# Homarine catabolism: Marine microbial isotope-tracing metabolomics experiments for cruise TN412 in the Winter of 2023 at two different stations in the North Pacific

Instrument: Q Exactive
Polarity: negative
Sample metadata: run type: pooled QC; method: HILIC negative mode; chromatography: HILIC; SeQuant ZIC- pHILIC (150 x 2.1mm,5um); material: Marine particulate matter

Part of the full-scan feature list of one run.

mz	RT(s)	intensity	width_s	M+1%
168.049	77	5.2e4	24	-
61.037	78	6.0e4	21	-
135.970	78	5.1e4	6	-
61.116	78	5.0e4	8	-
547.829	78	5.0e4	16	-
206.046	79	8.0e4	17	-
129.091	79	5.0e4	10	-
298.943	80	4.6e5	7	-
351.045	80	2.1e5	8	-
389.872	80	8.8e4	7	-
246.930	80	5.5e4	15	-
226.974	80	4.7e4	14	-
312.012	81	1.1e5	35	-
211.912	81	9.3e4	16	-
365.060	81	7.3e4	7	-
272.019	81	7.3e4	30	-
146.965	81	5.8e4	10	-
767.414	81	5.0e4	9	-
141.001	82	1.4e5	59	-
142.040	82	7.7e4	25	-
273.186	82	7.1e4	14	-
120.019	82	7.1e4	16	-
215.010	82	6.7e4	28	-
445.211	82	5.2e4	6	-
212.235	83	8.3e4	18	-
315.064	83	8.1e4	8	-
80.916	83	6.7e4	14	-
249.186	84	7.0e4	13	-
151.062	84	6.4e4	19	-
560.817	84	5.8e4	17	-
301.048	84	1.4e5	8	-
228.089	84	6.8e4	9	-
93.020	84	6.6e4	15	-
287.033	84	6.5e4	5	-
243.100	84	4.5e4	12	-
387.170	85	8.3e4	7	-
231.139	85	6.1e4	4	-
127.050	85	5.2e4	20	-
293.176	86	4.3e5	10	21
110.035	86	3.7e5	4	-
186.078	86	3.2e5	21	-
289.181	86	1.6e5	10	-
236.096	86	9.0e4	6	-
227.202	86	8.0e4	13	-
176.082	86	6.9e4	9	-
239.129	86	6.0e4	7	-
221.154	86	5.8e4	16	-
155.035	86	5.8e4	6	-
164.046	86	5.8e4	8	-
139.050	86	5.6e4	5	-
313.181	86	5.5e4	13	-
115.039	86	5.3e4	11	-
137.071	86	4.8e4	5	-
237.035	87	1.9e5	6	-
149.046	87	1.7e5	9	-
108.019	87	1.6e5	9	-
161.046	87	1.5e5	5	-
135.055	87	1.4e5	9	-
225.186	87	1.2e5	12	-
160.062	87	1.2e5	15	-
359.223	87	5.9e4	10	-
140.046	87	4.8e4	7	-
223.170	87	4.7e4	8	-
269.212	88	1.9e5	11	-
317.213	88	1.1e5	16	-
61.002	89	2.7e5	6	-
309.171	89	1.1e5	10	-
265.181	90	1.3e5	14	-
285.207	90	6.1e4	14	-
211.278	90	5.6e4	11	-
148.112	90	5.4e4	8	-
267.197	91	2.0e5	13	24
291.197	91	1.7e5	12	-
261.150	91	1.5e5	11	-
185.154	91	9.6e4	9	-
323.223	91	7.5e4	21	-
335.224	91	5.9e4	17	-
205.123	91	5.9e4	5	-
199.170	92	4.2e5	11	17
263.166	92	2.5e5	11	-
331.192	92	2.4e5	11	-
214.080	92	1.9e5	104	-
347.186	92	1.1e5	20	-
337.239	92	8.4e4	10	-
212.017	92	5.4e4	21	-
329.128	93	9.9e4	5	-
295.405	93	7.7e4	9	-
353.233	93	5.7e4	6	-
162.981	93	3.3e5	5	-
118.991	93	2.3e5	5	-
329.176	93	8.0e4	14	-
305.176	93	7.3e4	13	-
187.133	93	6.4e4	7	-
146.965	93	5.5e4	7	-
212.876	93	5.3e4	11	-
590.814	93	4.7e4	19	-
333.207	94	4.1e5	15	28
336.889	94	6.1e4	14	-
283.192	94	5.5e4	12	-
95.979	94	5.5e4	38	-
